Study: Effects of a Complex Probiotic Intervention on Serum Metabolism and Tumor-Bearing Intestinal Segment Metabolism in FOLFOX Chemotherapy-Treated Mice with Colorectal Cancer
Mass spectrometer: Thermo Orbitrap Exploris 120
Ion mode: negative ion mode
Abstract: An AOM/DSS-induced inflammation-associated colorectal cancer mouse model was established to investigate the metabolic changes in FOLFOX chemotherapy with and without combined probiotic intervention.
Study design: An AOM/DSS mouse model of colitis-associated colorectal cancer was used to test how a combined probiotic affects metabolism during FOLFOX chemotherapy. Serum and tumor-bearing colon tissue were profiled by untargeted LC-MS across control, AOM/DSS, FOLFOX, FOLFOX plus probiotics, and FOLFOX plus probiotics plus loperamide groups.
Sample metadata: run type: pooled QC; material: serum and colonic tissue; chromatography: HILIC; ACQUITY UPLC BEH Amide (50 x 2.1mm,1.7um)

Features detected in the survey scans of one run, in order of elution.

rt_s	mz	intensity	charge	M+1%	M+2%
108	177.040	4.9e5	-	-	-
108	701.557	4.8e5	-	-	-
108	640.412	4.2e5	1	52	-
108	307.094	2.7e5	-	-	-
108	669.444	2.7e5	-	-	-
108	1121.628	2.6e5	-	-	-
108	518.359	2.5e5	-	-	-
108	614.274	2.5e5	-	-	-
108	638.254	2.3e5	-	-	-
108	187.097	2.1e5	-	-	-
109	1081.688	1.8e6	1	63	48
109	666.468	1.7e6	1	36	-
109	492.344	1.6e6	1	25	-
109	457.234	1.2e6	-	-	-
109	616.291	9.4e5	-	-	-
109	193.050	8.7e5	-	-	-
109	618.288	7.8e5	1	23	-
109	624.386	7.5e5	-	-	-
109	514.305	7.5e5	1	30	36
109	481.234	7.1e5	-	-	-
109	542.322	6.7e5	-	-	-
109	1102.658	6.2e5	1	91	-
109	632.264	5.9e5	1	28	71
109	97.040	5.9e5	-	-	-
109	636.259	5.3e5	-	-	-
109	463.281	4.8e5	-	-	-
109	139.037	4.8e5	-	-	-
109	119.016	4.7e5	-	-	-
109	401.208	4.4e5	-	-	-
109	76.970	4.3e5	-	-	-
109	566.322	4.0e5	-	-	-
109	628.409	3.4e5	-	-	-
109	517.255	2.9e5	-	-	-
109	646.370	2.8e5	-	-	-
109	154.036	2.1e5	-	-	-
109	211.928	2.1e5	-	-	-
109	607.378	1.9e5	-	-	-
109	112.015	1.8e5	-	-	-
109	1079.667	1.9e6	1	67	-
109	529.298	9.9e5	-	-	-
109	459.250	6.2e5	-	-	-
109	587.356	4.7e5	-	-	-
109	664.452	4.6e5	1	51	-
109	796.367	4.5e5	-	-	-
109	576.365	4.5e5	-	-	-
109	131.071	4.2e5	-	-	-
109	643.310	2.7e5	-	-	-
109	565.360	2.5e5	-	-	-
109	576.284	2.5e5	-	-	-
109	192.958	2.2e5	-	-	-
109	665.382	2.1e5	-	-	-
109	240.035	2.0e5	-	-	-
109	325.183	2.0e5	-	-	-
109	987.673	1.9e5	-	-	-
109	865.646	1.8e5	-	-	-
109	490.329	1.6e5	-	-	-
109	193.001	1.5e5	-	-	-
110	544.315	1.4e6	1	35	31
110	538.350	1.3e6	1	27	-
110	1075.633	1.1e6	1	95	-
110	506.323	1.1e6	-	-	-
110	612.259	8.7e5	1	25	43
110	614.394	6.8e5	-	-	-
110	622.370	6.6e5	-	-	-
110	146.965	6.3e5	-	-	-
110	123.901	5.5e5	-	-	-
110	640.334	5.0e5	-	-	-
110	628.231	4.8e5	-	-	-
110	259.012	4.1e5	-	-	-
110	248.091	4.1e5	-	-	-
110	217.061	4.1e5	-	-	-
110	113.024	4.0e5	-	-	-
110	652.453	3.9e5	-	-	-
110	656.306	2.4e5	-	-	-
110	639.278	2.3e5	-	-	-
110	197.807	2.2e5	-	-	-
110	251.095	2.1e5	-	-	-
110	142.998	1.5e5	-	-	-
110	952.565	1.4e5	-	-	-
111	638.437	1.2e6	1	45	-
111	1055.660	9.5e5	1	54	-
111	273.169	9.3e5	-	-	-
111	588.258	7.3e5	-	-	-
111	182.012	5.7e5	-	-	-
111	552.364	3.8e5	-	-	-
111	216.123	3.7e5	-	-	-
111	571.334	3.6e5	-	-	-
111	606.230	3.5e5	-	-	-
111	613.384	3.5e5	-	-	-
111	494.323	3.2e5	-	-	-
111	608.354	2.5e5	-	-	-
111	277.216	2.2e5	-	-	-
111	217.002	1.9e6	1	8	-
111	660.347	9.5e5	1	33	-
111	201.025	9.1e5	-	-	-
111	636.303	5.8e5	-	-	-
111	262.059	5.8e5	-	-	-
111	604.232	5.5e5	-	-	-
111	676.322	4.9e5	-	-	-
111	590.254	4.3e5	-	-	-
111	615.277	3.6e5	-	-	-
111	757.388	3.3e5	-	-	-
111	652.277	3.1e5	-	-	-
111	781.435	2.5e5	-	-	-
111	614.302	2.4e5	-	-	-
111	983.642	2.3e5	-	-	-
111	844.602	2.0e5	-	-	-
111	172.957	1.9e5	-	-	-
111	887.682	1.8e5	-	-	-
111	83.025	1.4e5	-	-	-
112	636.346	1.6e6	1	34	-
112	151.006	1.2e6	-	-	-
112	1019.606	8.4e5	1	75	33
112	226.082	7.9e5	-	-	-
112	652.320	7.3e5	-	-	-
112	598.370	6.6e5	-	-	-
112	612.301	6.5e5	-	-	-
112	235.972	5.8e5	-	-	-
112	158.060	5.5e5	-	-	-
112	155.001	5.5e5	-	-	-
112	636.420	5.1e5	-	-	-
112	576.329	4.7e5	-	-	-
112	161.081	4.4e5	-	-	-
112	1043.606	4.0e5	1	64	-
112	138.055	4.0e5	-	-	-
112	286.103	3.7e5	-	-	-
112	628.279	3.2e5	-	-	-
112	570.337	2.6e5	-	-	-
112	928.565	2.5e5	-	-	-
112	88.040	2.2e5	-	-	-
113	1097.625	1.5e6	1	66	78
113	98.024	1.2e6	-	-	-
113	277.082	9.1e5	-	-	-
113	1145.679	8.3e5	1	77	-
113	156.990	7.6e5	-	-	-
113	156.066	6.7e5	-	-	-
113	1124.637	6.5e5	1	96	-
113	708.348	6.2e5	-	-	-
113	630.373	5.9e5	1	41	-
113	231.076	5.4e5	-	-	-
113	995.606	5.3e5	-	-	-
113	537.329	3.5e5	-	-	-
113	1067.605	3.5e5	-	-	-
113	528.284	3.4e5	-	-	-
113	724.322	3.3e5	-	-	-
113	659.510	3.0e5	-	-	-
113	227.200	3.0e5	-	-	-
113	297.206	2.9e5	-	-	-
113	125.899	2.8e5	-	-	-
113	712.332	2.5e5	-	-	-
113	297.242	2.3e5	-	-	-
113	684.301	2.3e5	-	-	-
113	1067.673	1.8e5	-	-	-
113	628.322	1.8e6	-	-	-
113	1097.679	1.7e6	-	-	-
113	572.347	1.4e6	1	34	36
113	1073.624	1.2e6	-	-	-
113	599.371	4.5e5	1	39	-
113	80.965	3.9e5	-	-	-
113	450.297	3.9e5	-	-	-
113	1193.672	3.6e5	-	-	-
113	234.975	3.5e5	-	-	-
113	106.041	3.5e5	-	-	-
113	1047.636	3.5e5	-	-	-
113	541.328	2.4e5	-	-	-
113	88.004	2.1e5	-	-	-
114	552.306	1.5e6	1	35	-
114	604.321	1.4e6	-	-	-
114	1054.662	1.4e6	-	-	-
114	1103.663	8.4e5	-	-	-
114	1169.677	8.0e5	1	85	-
114	895.568	7.6e5	-	-	-
114	777.572	7.4e5	-	-	-
114	959.643	5.6e5	-	-	-
114	1127.658	5.1e5	-	-	-
114	214.107	5.0e5	-	-	-
114	460.282	4.9e5	-	-	-
114	684.347	4.9e5	1	43	-
114	1023.638	4.5e5	-	-	-
114	219.174	3.5e5	-	-	-
114	85.029	2.6e5	-	-	-
114	588.328	2.4e5	-	-	-
115	1101.650	2.1e6	-	-	-
115	528.307	1.7e6	1	40	-
115	664.378	1.6e6	-	-	-
115	437.265	1.3e6	-	-	-
115	1147.688	1.0e6	-	-	-
115	869.549	1.0e6	-	-	-
115	284.266	9.3e5	-	-	-
115	565.360	7.6e5	-	-	-
115	594.375	6.7e5	-	-	-
115	680.351	6.4e5	-	-	-
115	211.108	6.1e5	-	-	-
115	288.618	5.8e5	-	-	-
115	612.383	5.3e5	-	-	-
115	1119.752	5.0e5	-	-	-
115	610.370	4.8e5	1	61	-
115	145.595	3.8e5	-	-	-
115	779.586	3.3e5	-	-	-
115	662.361	3.3e5	-	-	-
